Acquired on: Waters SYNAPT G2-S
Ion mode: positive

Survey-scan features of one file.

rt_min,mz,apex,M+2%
13.88,824.495,3.2e3,-
13.88,537.252,3.1e3,-
13.88,282.051,2.9e3,-
13.88,429.087,2.7e3,-
13.88,192.980,2.4e3,-
13.88,504.105,1.7e3,-
13.94,728.480,9.2e3,-
13.94,432.216,3.2e3,-
13.94,756.473,2.8e3,-
13.94,589.480,2.5e3,-
14.00,611.182,7.2e3,-
14.00,806.469,7.2e3,-
14.00,832.499,6.7e3,-
14.00,612.180,5.8e3,-
14.00,627.291,4.8e3,-
14.00,702.504,3.7e3,-
14.09,738.502,8.9e3,-
14.09,344.261,8.3e3,-
14.09,355.069,6.8e3,-
14.09,836.517,5.7e3,-
14.09,341.017,5.3e3,-
14.09,662.437,4.5e3,-
14.09,415.035,4.3e3,-
14.09,520.374,3.9e3,-
14.09,221.084,2.4e3,-
14.09,207.032,2.3e3,-
14.15,837.615,7.0e3,-
14.15,425.322,5.9e3,-
14.15,696.575,1.9e3,-
14.23,701.406,6.5e3,-
14.23,649.511,6.4e3,-
14.23,770.495,5.8e3,-
14.23,712.448,5.4e3,-
14.23,716.425,3.8e3,-
14.23,717.558,3.6e3,-
14.23,760.475,3.3e3,-
14.23,312.128,3.1e3,-
14.23,790.474,3.1e3,-
14.23,703.545,3.1e3,-
14.23,628.292,2.0e3,-
14.29,825.552,8.6e3,-
14.29,821.548,8.6e3,-
14.29,847.556,8.4e3,-
14.29,667.279,8.2e3,-
14.29,742.443,7.9e3,-
14.29,641.267,7.0e3,-
14.29,821.524,6.7e3,-
14.29,766.474,5.0e3,-
14.29,841.497,4.9e3,-
14.29,463.220,4.9e3,-
14.29,485.202,4.6e3,-
14.29,804.498,4.5e3,-
14.29,731.574,4.4e3,-
14.29,646.295,4.4e3,-
14.29,717.446,4.2e3,-
14.29,786.510,4.2e3,-
14.29,283.262,4.0e3,-
14.29,763.463,3.7e3,-
14.29,837.518,3.4e3,-
14.29,712.488,3.3e3,-
14.29,789.478,3.1e3,-
14.29,683.250,3.1e3,-
14.29,602.252,2.6e3,-
14.29,790.574,2.5e3,-
14.29,759.488,2.4e3,-
14.29,701.528,2.4e3,-
14.29,757.419,2.4e3,-
14.29,807.485,2.3e3,-
14.29,823.486,2.3e3,-
14.29,311.257,2.2e3,-
14.29,567.320,1.9e3,-
14.38,834.524,7.9e3,-
14.38,287.236,7.2e3,-
14.38,775.565,6.2e3,-
14.38,684.199,5.0e3,-
14.38,317.062,4.8e3,-
14.38,601.273,3.2e3,-
14.38,335.073,3.2e3,-
14.38,809.509,2.8e3,-
14.38,844.596,2.5e3,-
14.38,697.213,2.5e3,-
14.38,662.265,2.3e3,-
14.38,657.238,2.0e3,-
14.44,826.598,3.2e3,-
14.44,726.621,3.1e3,-
14.44,833.503,2.7e3,-
14.44,802.591,2.6e3,-
14.44,805.479,2.5e3,-
14.44,719.507,2.0e3,-
14.44,439.340,1.8e3,-
14.50,311.236,6.6e3,-
14.50,503.105,5.6e3,-
14.50,834.531,4.2e3,-
14.50,270.229,3.6e3,-
14.50,710.590,1.7e3,-
14.59,557.285,9.2e3,-
14.59,601.248,9.1e3,-
14.59,797.588,5.8e3,-
14.59,362.235,3.7e3,-
14.59,293.225,3.6e3,-
